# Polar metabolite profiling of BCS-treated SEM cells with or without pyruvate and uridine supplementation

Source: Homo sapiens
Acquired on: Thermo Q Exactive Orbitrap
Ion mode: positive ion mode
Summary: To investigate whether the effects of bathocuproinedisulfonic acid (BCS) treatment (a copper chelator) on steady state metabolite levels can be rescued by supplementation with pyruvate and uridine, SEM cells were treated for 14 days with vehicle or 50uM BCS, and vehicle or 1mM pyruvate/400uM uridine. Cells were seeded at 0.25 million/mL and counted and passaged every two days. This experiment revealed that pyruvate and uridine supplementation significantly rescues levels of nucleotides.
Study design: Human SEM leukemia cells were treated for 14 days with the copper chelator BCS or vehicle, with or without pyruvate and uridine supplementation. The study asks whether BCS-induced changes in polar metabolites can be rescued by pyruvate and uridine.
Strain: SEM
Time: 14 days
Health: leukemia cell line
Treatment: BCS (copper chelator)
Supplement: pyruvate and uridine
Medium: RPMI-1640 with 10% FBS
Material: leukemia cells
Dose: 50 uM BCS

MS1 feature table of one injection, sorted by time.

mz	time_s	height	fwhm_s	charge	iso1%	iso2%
391.051	502	5.2e5	12	-	-	-
393.048	502	4.9e5	13	-	-	-
144.029	502	4.8e5	15	-	-	-
84.044	502	4.6e5	19	-	-	-
90.055	502	4.5e5	12	-	-	-
707.069	502	3.8e5	12	-	-	-
230.005	502	3.3e5	16	-	-	-
111.007	502	3.1e5	12	-	-	-
224.076	502	3.1e5	13	-	-	-
189.039	502	3.1e5	12	-	-	-
181.037	502	2.7e5	13	-	-	-
395.044	502	2.5e5	13	-	-	-
235.092	502	2.4e5	15	-	-	-
721.049	502	2.2e5	10	-	-	-
157.013	502	2.0e5	13	-	-	-
245.065	502	1.9e5	16	-	-	-
168.011	502	1.9e5	15	-	-	-
307.065	502	1.9e5	16	-	-	-
495.061	502	1.9e5	9	-	-	-
389.054	502	1.8e5	13	-	-	-
164.055	502	1.8e5	18	-	-	-
140.034	502	1.6e5	7	-	-	-
289.040	502	1.5e5	12	-	-	-
406.129	502	1.5e5	15	-	-	-
134.019	502	1.5e5	12	-	-	-
662.057	502	1.5e5	13	-	-	-
244.081	502	1.5e5	12	-	-	-
79.228	502	1.3e5	10	-	-	-
293.037	502	1.2e5	13	-	-	-
384.148	502	1.2e5	10	-	-	-
79.007	502	1.2e5	10	-	-	-
255.118	502	1.2e5	15	-	-	-
230.046	502	1.2e5	12	-	-	-
79.450	502	1.1e5	9	-	-	-
397.042	502	1.0e5	9	-	-	-
552.059	502	9.9e4	10	-	-	-
172.024	502	9.4e4	7	-	-	-
220.081	502	8.9e4	25	-	-	-
596.103	502	8.8e4	9	-	-	-
264.079	502	8.7e4	10	-	-	-
260.076	502	8.4e4	21	-	-	-
609.055	502	7.9e4	7	-	-	-
452.043	502	7.7e4	9	-	-	-
321.091	502	7.7e4	26	-	-	-
283.077	502	7.4e4	7	-	-	-
246.133	502	7.2e4	24	-	-	-
203.054	502	7.0e4	7	-	-	-
200.128	502	5.5e4	38	-	-	-
204.123	502	5.5e4	21	-	-	-
250.091	504	5.6e5	21	-	-	-
236.013	504	5.2e5	15	-	-	-
247.042	504	4.2e5	16	-	-	-
248.016	504	4.2e5	9	-	-	-
242.086	504	4.1e5	15	-	-	-
176.055	504	3.3e5	9	-	-	-
128.034	504	3.1e5	10	-	-	-
162.039	504	2.9e5	9	-	-	-
194.084	504	2.4e5	19	-	-	-
250.987	504	2.4e5	72	-	-	-
344.039	504	2.2e5	13	-	-	-
399.086	504	2.1e5	21	-	-	-
193.047	504	2.1e5	13	-	-	-
243.054	504	2.1e5	18	-	-	-
215.066	504	2.0e5	13	-	-	-
158.044	504	1.7e5	7	-	-	-
182.027	504	1.6e5	19	-	-	-
362.064	504	1.6e5	7	-	-	-
276.070	504	1.6e5	24	-	-	-
207.061	504	1.6e5	16	-	-	-
294.081	504	1.5e5	21	-	-	-
162.076	504	1.5e5	26	-	-	-
202.071	504	1.5e5	16	-	-	-
240.071	504	1.3e5	15	-	-	-
147.076	504	1.3e5	27	-	-	-
359.011	504	1.3e5	7	-	-	-
296.096	504	1.2e5	24	-	-	-
472.238	504	1.2e5	17	-	-	-
200.037	504	1.1e5	16	-	-	-
327.077	504	1.1e5	50	-	-	-
206.066	504	1.1e5	54	-	-	-
680.472	504	1.1e5	9	-	-	-
189.050	504	1.0e5	16	-	-	-
239.065	504	9.7e4	24	-	-	-
449.037	504	9.6e4	10	-	-	-
118.050	504	9.3e4	15	-	-	-
339.045	504	8.6e4	9	-	-	-
322.075	504	8.5e4	24	-	-	-
184.038	504	8.3e4	25	-	-	-
216.086	504	8.2e4	15	-	-	-
263.086	504	7.9e4	12	-	-	-
217.070	504	7.6e4	13	-	-	-
169.086	504	7.5e4	196	-	-	-
248.076	504	7.5e4	24	-	-	-
156.984	504	7.3e4	21	-	-	-
353.053	504	7.1e4	6	-	-	-
253.179	504	6.1e4	99	-	-	-
131.045	504	6.0e4	12	-	-	-
344.205	504	5.9e4	15	-	-	-
315.079	504	5.8e4	12	-	-	-
72.044	504	5.2e4	18	-	-	-
319.075	505	5.8e5	9	1	12	-
233.076	505	5.8e5	35	-	-	-
166.071	505	5.0e5	21	-	-	-
246.000	505	3.0e5	29	-	-	-
233.026	505	2.8e5	9	-	-	-
259.092	505	2.7e5	13	-	-	-
134.081	505	2.3e5	11	-	-	-
114.055	505	1.9e5	9	-	-	-
278.086	505	1.8e5	27	-	-	-
130.061	505	1.6e5	18	-	-	-
146.081	505	1.2e5	23	-	-	-
409.087	505	1.2e5	9	-	-	-
405.060	505	1.2e5	11	-	-	-
251.987	505	1.1e5	18	-	-	-
236.149	505	1.1e5	12	-	-	-
150.127	505	1.1e5	117	-	-	-
246.108	505	1.0e5	14	-	-	-
301.076	505	1.0e5	9	-	-	-
85.028	505	9.6e4	19	-	-	-
301.052	505	9.3e4	9	-	-	-
305.058	505	9.0e4	9	-	-	-
269.210	505	8.5e4	77	-	-	-
175.071	505	8.5e4	11	-	-	-
143.045	505	8.1e4	18	-	-	-
137.071	505	8.0e4	26	-	-	-
284.196	505	7.6e4	17	-	-	-
361.206	505	7.0e4	11	-	-	-
154.086	505	6.9e4	38	-	-	-
268.102	505	6.8e4	32	-	-	-
380.166	505	6.6e4	33	-	-	-
137.096	505	5.2e4	33	-	-	-
148.096	507	2.5e5	14	-	-	-
302.097	507	2.2e5	14	-	-	-
192.086	507	2.2e5	11	-	-	-
196.073	507	2.1e5	14	-	-	-
250.050	507	1.8e5	54	-	-	-
410.071	507	1.5e5	12	-	-	-
289.102	508	1.2e5	9	-	-	-
322.105	510	1.2e5	11	-	-	-
174.087	510	1.0e5	12	-	-	-
89.071	510	7.3e4	35	-	-	-
179.128	510	5.6e4	12	-	-	-
314.083	511	2.7e5	9	-	-	-
265.102	511	6.4e4	12	-	-	-
206.102	511	5.0e4	11	-	-	-
159.149	511	3.7e4	15	-	-	-
189.123	513	4.0e4	9	-	-	-
219.097	514	2.5e5	14	-	-	-
123.988	514	2.2e5	14	-	-	-
346.122	514	7.9e4	9	-	-	-
143.995	514	7.2e4	12	-	-	-
185.963	516	1.9e5	14	-	-	-
274.091	516	1.6e5	20	-	-	-
191.102	516	1.4e5	11	-	-	-
205.118	516	1.1e5	12	-	-	-
187.107	516	9.6e4	12	-	-	-
167.081	517	1.9e5	14	-	-	-
225.048	517	1.2e5	11	-	-	-
184.108	517	7.1e4	12	-	-	-
176.139	517	5.9e4	18	-	-	-
167.045	517	4.7e4	8	-	-	-
293.084	517	4.6e4	12	-	-	-
173.164	517	4.4e4	17	-	-	-
185.055	519	1.5e5	11	-	-	-
327.102	519	1.4e5	11	-	-	-
177.159	519	1.2e5	66	-	-	-
120.061	519	8.3e4	9	-	-	-
255.008	519	5.9e4	21	-	-	-
120.069	519	5.9e4	6	-	-	-
230.174	519	4.3e4	21	-	-	-
121.062	519	4.2e4	6	-	-	-
252.143	519	3.7e4	12	-	-	-
310.112	520	2.6e5	14	1	15	-
332.094	520	2.2e5	12	-	-	-
124.072	520	1.6e5	11	-	-	-
292.102	520	1.6e5	15	-	-	-
164.067	520	1.2e5	27	-	-	-
139.018	520	8.1e4	33	-	-	-
174.997	520	6.5e4	27	-	-	-
221.138	520	6.5e4	32	-	-	-
162.997	520	6.1e4	23	-	-	-
316.117	520	4.8e4	8	-	-	-
292.072	520	4.5e4	21	-	-	-
193.001	520	4.2e4	20	-	-	-
144.102	520	4.2e4	15	-	-	-
276.194	520	3.8e4	20	-	-	-
196.064	522	1.7e5	9	-	-	-
211.018	522	8.7e4	13	-	-	-
179.037	522	6.8e4	8	-	-	-
156.138	522	5.0e4	26	-	-	-
581.007	522	4.9e4	8	-	-	-
211.132	522	4.7e4	15	-	-	-
384.293	522	3.9e4	9	-	-	-
203.102	523	2.8e5	14	-	-	-
328.113	523	1.1e5	12	-	-	-
293.010	523	7.1e4	13	-	-	-
317.180	523	6.1e4	10	-	-	-
457.302	523	5.3e4	13	-	-	-
116.143	523	4.6e4	27	-	-	-
164.143	523	4.5e4	26	-	-	-
431.382	523	4.1e4	18	-	-	-
132.070	525	4.3e5	18	-	-	-
132.059	525	2.4e5	18	-	-	-
138.091	525	8.1e4	17	-	-	-
452.319	525	7.4e4	16	-	-	-
322.123	525	7.2e4	7	-	-	-
279.092	525	6.7e4	27	-	-	-
326.252	525	5.2e4	18	-	-	-
370.195	525	4.5e4	10	-	-	-
185.153	525	4.3e4	14	-	-	-
133.062	526	2.7e5	15	-	-	-
343.151	526	1.4e5	15	-	-	-
377.048	526	1.2e5	7	-	-	-
133.072	526	1.0e5	12	-	-	-
332.145	526	1.0e5	9	-	-	-
401.212	526	1.0e5	23	-	-	-
372.115	526	7.2e4	12	-	-	-
151.111	526	6.5e4	27	-	-	-
186.148	526	6.1e4	24	-	-	-
461.357	526	6.0e4	27	-	-	-
760.211	526	5.9e4	27	-	-	-
182.165	526	5.1e4	9	-	-	-
227.127	526	5.1e4	10	-	-	-
158.165	526	4.8e4	27	-	-	-
219.174	526	4.5e4	10	-	-	-
87.104	526	4.0e4	20	-	-	-
303.081	526	3.9e4	12	-	-	-
833.234	526	3.9e4	21	-	-	-
368.262	526	3.8e4	27	-	-	-
114.055	528	5.5e5	15	1	11	-
176.091	528	3.0e5	10	-	-	-
371.040	528	2.7e5	13	-	-	-
375.196	528	1.2e5	13	-	-	-
143.154	528	8.6e4	20	-	-	-
312.113	528	6.4e4	18	-	-	-
300.200	528	5.4e4	24	-	-	-
339.101	528	5.1e4	12	-	-	-
180.102	528	5.0e4	20	-	-	-
566.152	528	4.6e4	9	-	-	-
128.143	529	4.6e5	74	-	-	-
358.070	529	1.8e5	13	-	-	-
250.111	529	1.2e5	24	-	-	-
290.134	529	8.9e4	10	-	-	-
196.126	529	8.8e4	15	-	-	-
120.044	529	8.7e4	7	-	-	-
210.042	529	7.5e4	12	-	-	-
310.221	529	6.8e4	21	-	-	-
229.118	529	6.7e4	29	-	-	-
256.175	529	6.2e4	27	-	-	-
247.226	529	5.8e4	29	-	-	-
198.185	529	5.5e4	26	-	-	-
146.117	529	4.5e4	24	-	-	-
165.051	529	4.5e4	21	-	-	-
184.112	529	4.0e4	13	-	-	-
133.073	531	2.6e5	9	-	-	-
132.081	531	1.6e5	12	-	-	-
114.066	531	1.0e5	16	-	-	-
95.101	531	8.7e4	26	-	-	-
132.107	531	8.5e4	12	-	-	-
141.138	531	8.2e4	29	-	-	-
97.991	531	7.4e4	24	-	-	-
121.086	531	7.2e4	33	-	-	-
175.072	532	4.1e5	10	-	-	-
294.108	532	3.2e5	10	-	-	-
251.123	532	3.1e5	15	-	-	-
135.095	532	2.1e5	12	-	-	-
123.040	532	2.0e5	29	-	-	-
362.082	532	1.7e5	10	-	-	-
284.105	532	1.5e5	7	-	-	-
688.105	532	1.4e5	6	-	-	-
414.063	532	9.4e4	6	-	-	-
759.212	532	8.0e4	30	-	-	-
296.064	532	7.6e4	9	-	-	-
193.158	532	7.1e4	30	-	-	-
71.072	532	6.8e4	9	-	-	-
290.268	532	6.4e4	26	-	-	-
294.226	532	5.5e4	27	-	-	-
110.289	532	5.1e4	6	-	-	-
87.044	532	5.0e4	27	-	-	-
159.112	532	4.5e4	24	-	-	-
132.035	532	4.3e4	9	-	-	-
133.101	532	4.2e4	12	-	-	-
132.082	534	1.4e5	7	-	-	-
393.289	534	1.3e5	96	-	-	-
309.128	534	1.1e5	6	-	-	-
176.080	534	9.5e4	9	-	-	-
184.180	534	8.3e4	40	-	-	-
116.107	534	7.9e4	30	-	-	-
204.032	534	7.7e4	7	-	-	-
212.164	534	6.8e4	32	-	-	-
124.999	535	4.6e5	12	-	-	-
184.073	535	3.8e5	13	-	-	-
259.107	535	3.2e5	13	-	-	-
98.984	535	2.2e5	13	-	-	-
297.091	535	2.2e5	7	-	-	-
134.081	535	1.5e5	13	-	-	-
86.096	535	1.3e5	9	-	-	-
169.985	535	1.2e5	6	-	-	-
233.174	535	1.1e5	12	-	-	-
115.123	535	1.0e5	75	-	-	-
421.320	535	9.0e4	19	-	-	-
647.453	535	8.7e4	19	-	-	-
450.103	537	5.0e5	4	-	-	-
442.126	537	4.5e5	6	-	-	-
110.071	537	4.3e5	24	-	-	-
164.091	537	3.2e5	18	-	-	-
416.058	537	2.7e5	7	-	-	-
248.016	537	1.5e5	6	-	-	-
417.042	537	1.4e5	7	-	-	-
157.073	537	7.6e4	16	-	-	-
74.013	537	6.8e4	7	-	-	-
537.165	537	6.7e4	25	-	-	-
214.032	538	3.8e5	9	-	-	-
143.056	538	2.9e5	6	-	-	-
297.056	538	2.5e5	7	-	-	-
274.103	538	2.4e5	13	-	-	-
266.086	538	2.3e5	15	-	-	-
430.106	538	2.1e5	12	-	-	-
101.016	538	1.6e5	6	-	-	-
292.971	538	1.6e5	31	-	-	-
270.053	538	1.3e5	34	-	-	-
230.095	538	1.1e5	9	-	-	-
180.086	538	1.1e5	9	-	-	-
684.194	538	1.0e5	117	-	-	-
211.169	538	9.2e4	34	-	-	-
387.535	538	8.4e4	10	-	-	-
410.071	538	8.2e4	13	-	-	-
419.109	538	7.9e4	12	-	-	-
195.138	538	5.6e4	29	-	-	-
398.030	540	5.8e5	13	1	31	-
204.043	540	5.3e5	35	-	-	-
293.097	540	5.3e5	34	-	-	-
387.034	540	5.1e5	10	-	-	-
523.047	540	4.7e5	10	-	-	-
173.055	540	3.9e5	16	-	-	-
263.075	540	3.3e5	10	-	-	-
275.087	540	3.2e5	19	-	-	-
389.010	540	3.1e5	12	-	-	-
611.080	540	2.7e5	15	-	-	-
273.018	540	2.5e5	15	-	-	-
176.055	540	2.2e5	19	-	-	-
324.090	540	2.1e5	34	-	-	-
736.096	540	2.0e5	12	-	-	-
168.011	540	1.8e5	21	-	-	-
277.102	540	1.6e5	15	-	-	-
84.043	540	1.6e5	9	-	-	-
245.065	540	1.5e5	10	-	-	-
366.065	540	1.5e5	22	-	-	-
171.040	540	1.4e5	7	-	-	-
195.052	540	1.3e5	7	-	-	-
339.343	540	1.3e5	16	-	-	-
215.066	540	1.3e5	13	-	-	-
284.096	540	1.2e5	19	-	-	-
458.084	540	1.1e5	9	-	-	-
338.093	540	1.1e5	15	-	-	-
230.078	540	1.0e5	7	-	-	-
280.161	540	1.0e5	116	-	-	-
314.145	540	8.8e4	96	-	-	-
832.232	540	8.3e4	6	-	-	-
153.065	540	6.3e4	22	-	-	-
333.568	541	5.6e5	6	-	-	-
156.029	541	4.9e5	19	-	-	-
626.075	541	4.8e5	10	1	19	-
108.011	541	3.6e5	9	-	-	-
208.045	541	3.5e5	16	-	-	-
376.049	541	3.3e5	10	-	-	-
127.021	541	2.8e5	12	-	-	-
128.034	541	2.4e5	15	-	-	-
143.048	541	2.4e5	10	-	-	-
751.085	541	2.2e5	9	-	-	-
405.206	541	1.9e5	15	-	-	-
568.053	541	1.7e5	31	-	-	-
449.035	541	1.4e5	13	-	-	-
158.044	541	1.2e5	16	-	-	-
307.064	541	1.1e5	7	-	-	-
384.075	541	1.0e5	15	-	-	-
207.061	541	9.0e4	13	-	-	-
562.098	541	8.3e4	9	-	-	-
182.027	541	6.6e4	9	-	-	-
167.048	543	4.3e5	13	-	-	-
146.980	543	2.8e5	47	-	-	-
177.030	543	2.1e5	7	-	-	-
476.068	543	1.9e5	12	-	-	-
412.087	543	1.6e5	16	-	-	-
233.026	543	1.1e5	15	-	-	-
287.047	543	1.0e5	13	-	-	-
504.552	543	8.8e4	10	-	-	-
235.153	543	8.1e4	45	-	-	-
96.044	543	6.1e4	34	-	-	-
142.122	543	6.0e4	39	-	-	-
71.085	543	5.5e4	30	-	-	-
178.071	544	5.7e5	13	-	-	-
206.065	544	4.7e5	31	-	-	-
351.054	544	4.0e5	19	-	-	-
146.044	544	3.6e5	16	-	-	-
395.024	544	3.3e5	27	-	-	-
72.080	544	3.1e5	7	-	-	-
278.086	544	2.8e5	19	-	-	-
115.039	544	2.5e5	21	-	-	-
218.065	544	2.4e5	13	-	-	-
